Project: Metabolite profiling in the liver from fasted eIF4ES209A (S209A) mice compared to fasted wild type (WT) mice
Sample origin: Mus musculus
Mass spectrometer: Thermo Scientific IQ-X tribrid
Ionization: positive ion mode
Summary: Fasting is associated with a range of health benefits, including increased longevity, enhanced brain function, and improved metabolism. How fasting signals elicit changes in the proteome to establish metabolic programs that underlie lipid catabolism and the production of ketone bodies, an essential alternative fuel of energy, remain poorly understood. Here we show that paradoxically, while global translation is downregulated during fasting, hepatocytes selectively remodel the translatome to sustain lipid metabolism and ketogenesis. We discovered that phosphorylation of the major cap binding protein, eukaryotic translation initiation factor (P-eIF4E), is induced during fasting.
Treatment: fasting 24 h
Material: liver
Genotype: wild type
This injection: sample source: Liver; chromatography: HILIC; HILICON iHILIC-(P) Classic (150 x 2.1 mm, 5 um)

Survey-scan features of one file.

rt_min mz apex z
3.51 186.222 4.5e4 -
3.51 248.128 4.3e4 -
3.51 107.060 4.1e4 -
3.51 227.139 3.9e4 -
3.51 87.055 3.8e4 -
3.51 434.196 3.8e4 -
3.51 213.114 3.7e4 -
3.51 148.087 3.7e4 -
3.51 130.159 3.6e4 -
3.54 230.140 5.8e5 -
3.54 122.081 5.7e5 1
3.54 203.103 5.1e5 1
3.54 199.181 4.1e5 1
3.54 125.071 3.7e5 1
3.54 74.096 3.3e5 -
3.54 250.051 3.0e5 -
3.54 172.116 2.5e5 -
3.54 112.087 2.5e5 -
3.54 400.245 2.5e5 1
3.54 111.055 2.3e5 -
3.54 205.118 2.3e5 -
3.54 86.060 2.3e5 -
3.54 99.055 2.2e5 -
3.54 365.208 2.0e5 1
3.54 239.139 1.9e5 -
3.54 208.170 1.7e5 1
3.54 245.150 1.7e5 -
3.54 257.150 1.6e5 -
3.54 194.154 1.6e5 -
3.54 160.097 1.5e5 -
3.54 169.134 1.4e5 -
3.54 224.151 1.3e5 -
3.54 212.165 1.3e5 -
3.54 383.219 1.3e5 -
3.54 283.140 1.3e5 -
3.54 244.155 1.3e5 -
3.54 238.108 1.3e5 -
3.54 304.300 1.2e5 -
3.54 446.400 1.2e5 1
3.54 279.094 1.2e5 -
3.54 310.202 1.1e5 -
3.54 323.145 1.0e5 -
3.54 186.124 1.0e5 -
3.54 313.177 1.0e5 -
3.54 174.113 9.9e4 -
3.54 289.140 9.0e4 -
3.54 228.102 8.7e4 -
3.54 129.066 8.1e4 -
3.54 271.167 8.1e4 -
3.54 248.164 8.0e4 -
3.54 231.124 8.0e4 -
3.54 297.160 7.7e4 -
3.54 72.081 7.2e4 -
3.54 241.155 6.5e4 -
3.54 228.232 6.3e4 -
3.54 295.167 6.3e4 -
3.54 228.196 5.4e4 -
3.54 405.201 5.4e4 -
3.54 260.132 5.1e4 -
3.54 445.166 5.1e4 -
3.54 237.911 5.0e4 -
3.54 266.139 4.8e4 -
3.54 117.066 4.7e4 -
3.54 129.102 4.7e4 -
3.54 249.135 4.4e4 -
3.54 283.130 4.4e4 -
3.54 249.173 4.2e4 -
3.54 328.213 4.1e4 -
3.54 194.997 4.0e4 -
3.54 486.281 3.9e4 -
3.54 252.049 3.9e4 -
3.54 106.086 3.8e4 -
3.54 252.090 3.6e4 -
3.56 296.134 2.7e5 1
3.56 273.060 2.3e5 -
3.56 289.034 1.7e5 -
3.56 354.142 1.3e5 -
3.56 312.131 1.2e5 -
3.56 178.053 1.2e5 -
3.56 233.067 8.0e4 -
3.56 222.043 7.8e4 -
3.56 453.227 6.5e4 -
3.56 333.169 6.2e4 -
3.56 158.154 5.3e4 -
3.56 823.445 5.1e4 -
3.56 336.194 4.9e4 -
3.56 228.123 4.8e4 -
3.56 290.197 4.6e4 -
3.56 177.106 4.3e4 -
3.56 256.300 4.0e4 -
3.56 354.224 3.6e4 -
3.56 322.213 3.5e4 -
3.64 160.133 1.0e5 -
3.64 230.248 9.2e4 -
3.64 335.129 7.5e4 -
3.64 399.129 4.4e4 -
3.66 328.249 9.6e4 -
3.69 224.103 5.2e4 -
3.71 198.088 2.4e5 -
3.71 500.250 1.5e5 -
3.71 251.114 1.1e5 -
3.71 232.165 9.4e4 -
3.71 146.081 8.4e4 -
3.71 373.275 7.7e4 -
3.71 127.050 6.1e4 -
3.71 70.065 5.3e4 -
3.74 242.114 2.0e5 -
3.74 305.125 8.7e4 -
3.74 408.311 5.6e4 -
3.74 222.079 5.4e4 -
3.74 211.144 3.8e4 -
3.76 255.145 4.1e5 1
3.76 252.108 3.2e5 -
3.76 207.080 2.7e5 -
3.76 176.092 2.6e5 -
3.76 233.113 1.7e5 -
3.76 406.165 1.3e5 -
3.76 226.119 1.3e5 -
3.76 156.066 1.1e5 -
3.76 232.172 1.1e5 -
3.76 280.122 8.6e4 -
3.76 274.090 6.5e4 -
3.76 185.165 4.5e4 -
3.76 232.176 4.1e4 -
3.79 173.081 8.5e4 -
3.79 268.068 8.2e4 -
3.79 85.029 5.4e4 -
3.79 225.085 5.2e4 -
3.79 232.180 4.1e4 -
3.81 246.145 3.7e5 1
3.81 330.026 1.5e5 -
3.81 198.124 1.1e5 -
3.81 189.069 8.2e4 -
3.81 148.060 4.7e4 -
3.81 199.108 3.9e4 -
3.81 448.415 3.6e4 -
3.84 461.182 1.8e5 -
3.84 451.211 1.3e5 -
3.84 234.134 9.9e4 -
3.84 238.094 8.5e4 -
3.84 332.207 8.4e4 -
3.84 266.954 8.1e4 -
3.84 269.262 7.9e4 -
3.84 196.072 7.3e4 -
3.84 208.128 6.2e4 -
3.84 290.135 5.9e4 -
3.84 297.145 5.4e4 -
3.84 332.024 5.4e4 -
3.84 401.115 5.3e4 -
3.84 402.359 5.2e4 -
3.84 298.165 4.8e4 -
3.84 294.100 4.7e4 -
3.84 208.064 4.4e4 -
3.84 822.942 4.0e4 -
3.84 242.285 4.0e4 -
3.84 178.073 3.8e4 -
3.84 699.163 3.6e4 -
3.86 112.051 5.9e5 -
3.86 266.089 2.4e5 -
3.86 284.099 1.8e5 -
3.86 443.203 3.6e4 -
3.88 180.102 5.0e5 1
3.88 258.109 3.4e5 -
3.88 215.139 2.6e5 -
3.88 268.077 2.1e5 -
3.88 347.150 2.0e5 -
3.88 310.129 1.7e5 -
3.88 304.212 1.5e5 -
3.88 439.102 1.4e5 -
3.88 358.223 9.2e4 -
3.88 196.097 6.7e4 -
3.88 100.039 5.6e4 -
3.88 279.160 5.3e4 -
3.88 283.114 5.0e4 -
3.91 688.210 4.5e5 -
3.91 137.059 3.5e5 -
3.91 443.096 1.2e5 -
3.91 268.072 8.8e4 -
3.91 214.144 6.1e4 -
3.91 265.104 5.8e4 -
3.91 246.116 3.8e4 -
3.93 257.113 3.3e5 -
3.93 141.071 7.6e4 -
3.96 201.053 2.9e5 -
3.96 114.061 1.0e5 -
3.96 261.144 4.9e4 -
3.96 127.016 4.8e4 -
3.98 114.055 2.6e5 -
3.98 114.062 1.3e5 -
3.98 200.092 7.7e4 -
3.98 142.063 6.3e4 -
4.01 227.126 4.4e5 -
4.01 126.022 3.6e5 -
4.01 325.155 3.3e5 1
4.01 171.044 2.9e5 -
4.01 115.063 2.9e5 -
4.01 175.999 2.4e5 -
4.01 229.130 9.9e4 -
4.01 140.082 8.7e4 -
4.01 187.085 7.6e4 -
